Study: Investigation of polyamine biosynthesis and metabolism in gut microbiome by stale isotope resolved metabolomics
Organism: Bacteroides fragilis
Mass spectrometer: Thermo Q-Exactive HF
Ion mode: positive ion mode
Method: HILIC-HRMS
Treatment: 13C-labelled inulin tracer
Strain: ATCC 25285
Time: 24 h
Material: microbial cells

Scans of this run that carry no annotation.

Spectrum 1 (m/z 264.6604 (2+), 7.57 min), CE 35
strong (>30%): 72.0814 129.1024 244.1652 372.2225
medium (5-30%): 70.0658 84.0813 104.0531 150.0586 171.0765 301.1864

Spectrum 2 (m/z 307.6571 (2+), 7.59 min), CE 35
strong (>30%): 70.0658 127.0867 155.0815 329.1932 460.2336
medium (5-30%): 112.0509 116.0709 175.1189 255.1446 312.1667

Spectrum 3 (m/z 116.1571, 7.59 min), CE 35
strong (>30%): 70.0658
weak (<5%): 71.0691

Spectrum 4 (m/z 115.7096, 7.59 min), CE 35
strong (>30%): 70.0658

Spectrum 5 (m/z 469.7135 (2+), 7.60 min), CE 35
strong (>30%): 70.0658 90.0554 116.0708 147.0763 159.0762 171.0763 438.1982
medium (5-30%): 127.0868 141.0659 155.0815

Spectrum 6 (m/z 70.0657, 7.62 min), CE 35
strong (>30%): 70.0658
weak (<5%): 68.0501

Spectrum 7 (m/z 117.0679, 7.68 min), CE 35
strong (>30%): 70.0658
medium (5-30%): 71.0692

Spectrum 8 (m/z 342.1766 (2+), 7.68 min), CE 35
strong (>30%): 70.0658 127.0867 278.1479 329.1930 458.2357
medium (5-30%): 129.1024 155.0819 175.1190 278.6492 440.2248

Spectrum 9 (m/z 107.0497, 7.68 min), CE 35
strong (>30%): 107.0495
medium (5-30%): 58.0659 81.0452 95.0496

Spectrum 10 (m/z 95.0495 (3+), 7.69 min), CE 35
strong (>30%): 95.0496 203.5341
medium (5-30%): 63.1054 68.3290 71.0720 71.1231 74.1168 77.3045 80.6525 193.3819

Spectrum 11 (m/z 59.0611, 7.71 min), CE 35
strong (>30%): 59.0611
weak (<5%): 54.0164

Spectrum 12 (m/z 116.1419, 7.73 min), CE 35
strong (>30%): 70.0658
weak (<5%): 71.0691

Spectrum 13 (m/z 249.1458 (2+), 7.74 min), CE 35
strong (>30%): 70.0658 146.0271 400.2302
medium (5-30%): 100.0220 104.0710 141.1023 175.1193 202.3159 231.0797 329.1941

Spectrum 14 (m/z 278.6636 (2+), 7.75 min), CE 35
strong (>30%): 70.0659 72.0815 101.0714 149.0234 329.1930
medium (5-30%): 129.0660 175.1190 255.1448 312.1665 428.2618

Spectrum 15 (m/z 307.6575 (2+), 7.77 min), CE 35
strong (>30%): 70.0658 127.0867 155.0815 329.1931 460.2331
medium (5-30%): 104.0533 152.0566 175.1191 255.1448 279.1463

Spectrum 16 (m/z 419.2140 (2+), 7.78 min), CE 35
strong (>30%): 70.0658 127.0868 155.0815
medium (5-30%): 129.1025 175.1189 187.1078 226.1185 255.1453 278.1482 329.1940

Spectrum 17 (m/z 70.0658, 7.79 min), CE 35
strong (>30%): 70.0658
weak (<5%): 68.0502

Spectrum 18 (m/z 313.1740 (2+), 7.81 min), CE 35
strong (>30%): 70.0658 249.1451 329.1936 400.2300
medium (5-30%): 127.0869 175.1192 192.0328 202.4192 255.1452 304.8704

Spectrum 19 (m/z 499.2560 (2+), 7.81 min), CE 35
strong (>30%): 70.0658 86.0607 129.1024 143.1180 171.0763 329.1691 414.2029 414.7046 560.2777
medium (5-30%): 86.0970

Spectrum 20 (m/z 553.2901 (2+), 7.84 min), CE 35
strong (>30%): 101.0713 127.0869 129.1023 155.0816 171.0759 229.1185 382.7057 667.3501 764.4039 821.4260

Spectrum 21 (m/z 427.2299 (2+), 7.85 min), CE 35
strong (>30%): 70.0658 86.0607 86.0970 143.0816 171.0764 363.2000 442.2409
medium (5-30%): 101.0714 255.1453 363.7026

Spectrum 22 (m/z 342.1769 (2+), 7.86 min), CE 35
strong (>30%): 70.0658 278.1479 329.1931 458.2355
medium (5-30%): 127.0868 129.0660 129.1024 272.1716 278.6494 440.2244

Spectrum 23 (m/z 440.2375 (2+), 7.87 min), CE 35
strong (>30%): 70.0658 104.0709 127.0867 155.0816 612.3094
medium (5-30%): 86.0606 86.0970 171.0763 555.2880 613.3118

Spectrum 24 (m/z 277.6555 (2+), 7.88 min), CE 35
strong (>30%): 70.0658
medium (5-30%): 72.0814 84.0814 115.0868 127.0868 175.1188 203.5339 255.1454 329.1934 457.2515

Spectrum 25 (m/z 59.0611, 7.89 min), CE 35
strong (>30%): 59.0611
weak (<5%): 58.0660 58.0673

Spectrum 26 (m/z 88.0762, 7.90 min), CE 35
strong (>30%): 88.0762
weak (<5%): 70.0658 72.0451 80.8799

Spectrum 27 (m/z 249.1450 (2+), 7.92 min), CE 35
strong (>30%): 70.0658 400.2302
medium (5-30%): 72.0814 141.1022 146.0271 175.1190 255.1452 312.1658 329.1930 401.2337

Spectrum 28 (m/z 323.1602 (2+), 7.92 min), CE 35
strong (>30%): 70.0658 75.0559 84.0815 129.0660 158.0923 169.0609 175.1189 186.0874 329.1932 460.2335

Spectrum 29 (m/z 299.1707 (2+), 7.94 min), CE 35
strong (>30%): 70.0658 235.1420 301.1872
medium (5-30%): 84.0815 127.0869 136.0621 156.0773 209.1037 244.1659 372.2247

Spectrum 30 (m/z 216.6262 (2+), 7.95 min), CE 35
strong (>30%): 70.0658 84.0813 86.0970 130.0864 154.1225 175.1192 183.6106 198.0764 199.0711 304.8770

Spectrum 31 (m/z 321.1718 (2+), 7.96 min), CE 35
strong (>30%): 70.0658 249.1450 400.2302
medium (5-30%): 69.0705 72.0815 83.0861 97.1015 187.1075 303.3041 329.1927

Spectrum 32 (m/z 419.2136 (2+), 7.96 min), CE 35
strong (>30%): 70.0658 127.0867 155.0815 286.1507
medium (5-30%): 129.1023 226.1185 278.1476 287.1544 329.1931 555.2883

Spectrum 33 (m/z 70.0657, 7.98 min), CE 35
strong (>30%): 70.0658
weak (<5%): 63.0398 68.0502

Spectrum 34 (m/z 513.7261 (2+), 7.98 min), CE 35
strong (>30%): 86.0606 171.0764 260.1238
medium (5-30%): 110.0716 127.0867 129.1022 143.0814 156.0770 189.0870 454.1912

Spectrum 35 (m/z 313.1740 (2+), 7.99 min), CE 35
strong (>30%): 70.0658 249.1450 329.1929 400.2299
medium (5-30%): 127.0867 141.1022 155.0814 175.1190 249.6467 255.1450

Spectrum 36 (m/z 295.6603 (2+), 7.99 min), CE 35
strong (>30%): 70.0659 72.0815 84.0813 129.1023 130.0865 175.1189 204.1054 253.6398 272.1714 329.1930

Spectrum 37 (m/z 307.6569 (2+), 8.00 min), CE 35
strong (>30%): 70.0658 127.0866 152.0569 155.0815 179.0452 191.0450 329.1923 460.2339
medium (5-30%): 72.0815 84.0813

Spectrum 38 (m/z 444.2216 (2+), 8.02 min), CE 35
strong (>30%): 70.0658 86.0605 101.0714 129.1025 143.0816 171.0764 260.1236 380.1913 442.2405
medium (5-30%): 84.0812

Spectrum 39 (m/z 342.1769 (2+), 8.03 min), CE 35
strong (>30%): 70.0658 127.0867 278.1477 329.1928
medium (5-30%): 129.1022 155.0814 175.1190 278.6496 440.2244 458.2350

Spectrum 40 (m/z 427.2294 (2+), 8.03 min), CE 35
strong (>30%): 70.0658 86.0606 143.0815 171.0764 363.2004 442.2404
medium (5-30%): 86.0970 101.0713 363.7021 443.2433

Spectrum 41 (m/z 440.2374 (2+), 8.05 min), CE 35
strong (>30%): 70.0658 127.0867 155.0815 612.3099
medium (5-30%): 86.0606 86.0970 143.0816 183.1492 555.2883 613.3130

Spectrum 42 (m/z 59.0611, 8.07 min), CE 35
strong (>30%): 59.0611
medium (5-30%): 58.0659

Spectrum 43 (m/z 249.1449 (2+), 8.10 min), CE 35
strong (>30%): 70.0658 146.0270 400.2304
medium (5-30%): 72.0814 132.0114 141.1022 148.0604 175.1191 255.1453 329.1932

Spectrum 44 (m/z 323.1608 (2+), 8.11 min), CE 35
strong (>30%): 70.0658 75.0559 169.0607 175.1190 186.0872 329.1927 460.2327
medium (5-30%): 86.0970 152.0343 191.0455

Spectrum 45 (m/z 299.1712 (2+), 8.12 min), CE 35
strong (>30%): 70.0658 127.0867 235.1420 244.1654 301.1868 372.2238
medium (5-30%): 84.0813 101.0714 129.1022 469.2770

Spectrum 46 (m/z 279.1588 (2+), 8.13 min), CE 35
strong (>30%): 149.0234
medium (5-30%): 70.0658 72.0815
weak (<5%): 57.0707 101.0712 110.0716 150.0267 175.1190 221.0187 329.1927

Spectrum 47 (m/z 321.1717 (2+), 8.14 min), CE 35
strong (>30%): 70.0658 249.1451 329.1930 400.2301
medium (5-30%): 60.0452 117.0661 127.0868 175.1191 249.6467 255.1449

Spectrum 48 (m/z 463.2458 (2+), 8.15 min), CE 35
strong (>30%): 70.0658
medium (5-30%): 129.1023 147.0765 159.1129 171.0763 203.3223 299.0620 413.2614 611.3251 612.3293

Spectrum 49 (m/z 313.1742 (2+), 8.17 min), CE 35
strong (>30%): 70.0658 249.1451 329.1929 400.2301
medium (5-30%): 127.0867 141.1022 175.1190 192.0325 249.6465 255.1448

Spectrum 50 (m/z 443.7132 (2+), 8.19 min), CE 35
strong (>30%): 70.0658 86.0606 101.0714 143.0816 171.0764 329.1931 379.6843 380.1857
medium (5-30%): 129.1024 299.1351

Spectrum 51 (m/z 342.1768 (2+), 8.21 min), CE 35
strong (>30%): 70.0658 127.0866 278.1479
medium (5-30%): 84.0813 110.0717 129.1022 155.0814 202.9572 304.8764 329.1932

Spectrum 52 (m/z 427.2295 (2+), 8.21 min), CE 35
strong (>30%): 70.0658 86.0606 143.0816 171.0764 363.2003 442.2406
medium (5-30%): 86.0970 101.0714 304.8748 363.7015

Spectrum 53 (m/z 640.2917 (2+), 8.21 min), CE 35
strong (>30%): 127.0868 171.0764 318.1294 415.1819 585.2507
medium (5-30%): 143.0816 155.0815 268.1293 481.2764 509.2723

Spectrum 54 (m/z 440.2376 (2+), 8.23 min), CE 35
strong (>30%): 70.0658 127.0867 155.0815 612.3098
medium (5-30%): 86.0970 143.0815 171.0764 183.1492 555.2882 613.3127

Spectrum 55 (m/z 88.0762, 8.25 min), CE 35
strong (>30%): 88.0762
weak (<5%): 64.9475 70.0658 72.0451

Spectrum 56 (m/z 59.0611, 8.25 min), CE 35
strong (>30%): 59.0611
medium (5-30%): 58.0659

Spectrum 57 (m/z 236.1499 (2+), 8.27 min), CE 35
strong (>30%): 70.0658 84.0813 129.1023 130.0500 218.1024
medium (5-30%): 84.0451 86.0606 98.0605 172.0430 194.0488

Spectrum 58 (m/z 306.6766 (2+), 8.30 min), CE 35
strong (>30%): 70.0658 84.0813 110.0716 129.1023 156.0768 213.0983
medium (5-30%): 72.0815 127.0868 128.0706 175.1188

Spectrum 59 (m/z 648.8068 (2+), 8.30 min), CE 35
strong (>30%): 171.0765 318.1293 415.1821 585.2513
medium (5-30%): 143.0816 268.1288 481.2769 509.2713 586.2543 695.3361

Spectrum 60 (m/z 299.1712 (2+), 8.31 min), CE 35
strong (>30%): 70.0658 84.0813 110.0715 156.0769 235.1420 304.8762
medium (5-30%): 127.0867 129.0658 244.1655 301.1870

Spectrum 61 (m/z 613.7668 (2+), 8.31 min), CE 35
strong (>30%): 127.0868 147.0764 155.0815 171.0765 226.1186 412.1826
medium (5-30%): 86.0606 129.1023 260.1602 356.0705

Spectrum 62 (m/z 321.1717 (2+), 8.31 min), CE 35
strong (>30%): 70.0658 249.1451 329.1932 400.2302
medium (5-30%): 60.0452 117.0661 127.0868 141.1022 175.1190 255.1450

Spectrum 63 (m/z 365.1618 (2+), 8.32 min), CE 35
strong (>30%): 70.0659 72.0815 84.0450 110.0716 118.0864 183.1128 193.1335 225.0985 305.1607 324.6408

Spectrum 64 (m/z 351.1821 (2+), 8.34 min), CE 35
strong (>30%): 70.0657 84.0813 86.0605 86.0969 129.1024 143.1179 266.1300 418.2046 531.2513
medium (5-30%): 186.1237

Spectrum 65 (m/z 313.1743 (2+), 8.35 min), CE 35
strong (>30%): 70.0658 192.0324 400.2307
medium (5-30%): 127.0867 141.1023 194.0482 241.0310 249.1450 255.1452 329.1927

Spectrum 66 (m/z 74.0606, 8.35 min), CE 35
strong (>30%): 56.0502 57.0343 74.0607
weak (<5%): 60.1687 64.9800 67.4758 67.6050 67.6071 70.3875 70.3946

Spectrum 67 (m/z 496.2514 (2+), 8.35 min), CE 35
strong (>30%): 70.0658 86.0607 127.0866 143.1181 171.0763 175.1190 240.0978 283.1397 369.2242
medium (5-30%): 651.3543

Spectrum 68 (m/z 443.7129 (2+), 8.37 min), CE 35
strong (>30%): 86.0605 101.0713 143.0815 299.1348 329.1930 379.6840 380.1855
medium (5-30%): 171.0763 460.2333 645.3132

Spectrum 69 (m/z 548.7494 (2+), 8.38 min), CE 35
strong (>30%): 84.0450 229.1547
medium (5-30%): 86.0605 86.0970 101.0714 127.0868 155.0816 226.0822 241.0820 243.1087

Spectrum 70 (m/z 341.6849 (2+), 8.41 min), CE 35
strong (>30%): 70.0658 192.0324
medium (5-30%): 74.0066 127.0868 146.0269 148.0061 155.0815 277.6555 329.1930 457.2518

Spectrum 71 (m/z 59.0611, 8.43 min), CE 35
strong (>30%): 59.0611
weak (<5%): 58.0659 59.0863

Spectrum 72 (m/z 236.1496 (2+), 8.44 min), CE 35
strong (>30%): 70.0658 84.0451 84.0813 129.1023 130.0501 218.1022
medium (5-30%): 98.0604 148.0428 190.0537 194.0483

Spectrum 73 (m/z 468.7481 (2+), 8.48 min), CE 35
strong (>30%): 70.0658 86.0970 127.0867 132.1019 155.0815 669.3319
medium (5-30%): 86.0606 171.0764 183.1489 612.3087

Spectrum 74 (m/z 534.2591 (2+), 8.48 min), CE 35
strong (>30%): 127.0867 129.1024 155.0814 186.1239 226.1187
medium (5-30%): 84.0815 171.0764 229.1180 283.1396 840.3990

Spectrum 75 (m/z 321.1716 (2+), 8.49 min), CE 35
strong (>30%): 70.0658 249.1450 329.1927 400.2299
medium (5-30%): 60.0451 117.0661 127.0866 141.1021 175.1189 497.2825

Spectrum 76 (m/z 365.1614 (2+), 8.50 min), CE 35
strong (>30%): 70.0657 72.0814 84.0449 110.0715 118.0865 183.1129 214.1344 225.0982 305.1605
medium (5-30%): 260.1393

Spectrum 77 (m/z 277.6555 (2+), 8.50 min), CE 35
strong (>30%): 70.0658 84.0813
medium (5-30%): 115.0870 127.0868 129.1023 175.1190 255.1451 329.1928 400.2308 457.2528

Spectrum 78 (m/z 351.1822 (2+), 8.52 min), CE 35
strong (>30%): 86.0605 86.0969 143.1179 266.1295 418.2041 531.2518
medium (5-30%): 70.0658 171.0764 215.1140 266.6309

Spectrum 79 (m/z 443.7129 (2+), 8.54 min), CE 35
strong (>30%): 70.0658 86.0606 101.0714 143.0816 171.0765 299.1350 329.1931 379.6841 380.1853
medium (5-30%): 460.2336

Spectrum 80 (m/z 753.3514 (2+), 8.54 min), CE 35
strong (>30%): 171.0765 229.1183 612.3104 674.3181 674.8183
medium (5-30%): 127.0868 155.0815 675.3200 912.4169 1250.5740

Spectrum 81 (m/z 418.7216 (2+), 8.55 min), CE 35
strong (>30%): 70.0658 127.0866 129.1022 155.0815
medium (5-30%): 72.0814 84.0814 115.0867 149.0233 175.1191 329.1933

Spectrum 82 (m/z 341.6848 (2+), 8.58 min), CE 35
strong (>30%): 70.0658 192.0325 277.6559 329.1930 457.2513
medium (5-30%): 101.0714 115.0868 127.0867 175.1189 440.2245

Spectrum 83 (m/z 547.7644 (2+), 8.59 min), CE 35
strong (>30%): 127.0867 147.0764 155.0815 169.0974 229.1546 343.1722 513.2415 752.3640 780.3631 781.3665

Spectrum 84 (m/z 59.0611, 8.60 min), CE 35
strong (>30%): 59.0611
weak (<5%): 58.0659

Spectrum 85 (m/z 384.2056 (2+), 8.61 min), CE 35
strong (>30%): 70.0658 86.0606 101.0713 320.1764 320.6780
medium (5-30%): 143.0816 171.0764 301.1870 384.2069 469.2769

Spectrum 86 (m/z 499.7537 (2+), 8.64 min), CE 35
strong (>30%): 70.0658 127.0868 155.0814 187.1077
medium (5-30%): 86.0970 110.0715 226.1187 244.1291 304.8750 773.3893

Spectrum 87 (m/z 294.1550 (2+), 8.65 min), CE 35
strong (>30%): 70.0658 72.0815 84.0813 129.1022 203.4895 244.1655 304.8734
medium (5-30%): 147.1127 175.1190 276.1437

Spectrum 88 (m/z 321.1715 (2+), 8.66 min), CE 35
strong (>30%): 70.0658 249.1451 400.2300
medium (5-30%): 60.0451 86.0605 105.0662 127.0867 155.0813 304.8728 329.1934

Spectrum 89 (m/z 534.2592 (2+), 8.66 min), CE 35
strong (>30%): 84.0814 127.0867 129.1023 155.0814 186.1237 229.1181
medium (5-30%): 141.1023 169.0971 226.1187 283.1397

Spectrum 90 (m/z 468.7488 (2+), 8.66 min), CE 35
strong (>30%): 70.0658 127.0867 155.0815 612.3100 669.3313
medium (5-30%): 86.0970 143.0815 250.1545 499.2631 670.3324

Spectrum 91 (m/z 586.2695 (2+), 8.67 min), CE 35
strong (>30%): 127.0867 155.0813 187.1077 244.1290 244.1655
medium (5-30%): 84.0814 129.1023 171.0765 523.2623 985.4317

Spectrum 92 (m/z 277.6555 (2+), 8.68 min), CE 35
strong (>30%): 70.0658 127.0867 400.2299
medium (5-30%): 155.0815 175.1189 249.1453 255.1449 312.1661 329.1927 401.2335

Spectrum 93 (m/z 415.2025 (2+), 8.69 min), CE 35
strong (>30%): 70.0658 84.0812 86.0606 127.0865 129.1026 192.0320 203.2880 244.1649 379.6838
medium (5-30%): 171.0764

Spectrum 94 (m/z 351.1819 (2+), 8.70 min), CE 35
strong (>30%): 86.0605 86.0969 143.1178 266.1294 418.2040 531.2514
medium (5-30%): 70.0657 171.0763 215.1137 266.6309

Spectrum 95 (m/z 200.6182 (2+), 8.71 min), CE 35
strong (>30%): 70.0658 155.0814 175.1190 272.1715 329.1930
medium (5-30%): 84.0449 90.0554 101.0711 127.0867 154.0975

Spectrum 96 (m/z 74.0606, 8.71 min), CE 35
strong (>30%): 56.0502 57.0342 74.0606

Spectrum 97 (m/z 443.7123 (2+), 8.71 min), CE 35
strong (>30%): 70.0658 86.0605 101.0713 171.0764 329.1931 379.6839 380.1857
medium (5-30%): 129.1025 143.0814 244.1654

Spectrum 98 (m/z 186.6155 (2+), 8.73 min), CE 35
strong (>30%): 70.0658 84.0813 88.0220 129.1023 141.0658 170.0812 304.8702
medium (5-30%): 116.0709 127.0865 141.1023

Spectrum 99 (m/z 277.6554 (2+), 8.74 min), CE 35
strong (>30%): 70.0658 149.0233
medium (5-30%): 71.0690 104.1073 127.0866 155.0815 221.0184 280.0921 330.1961 401.2332

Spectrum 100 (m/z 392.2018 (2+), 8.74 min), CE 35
strong (>30%): 70.0658 149.0233
medium (5-30%): 71.0861 86.0605 101.0712 129.1022 150.0269 167.0337 171.0761 328.1732
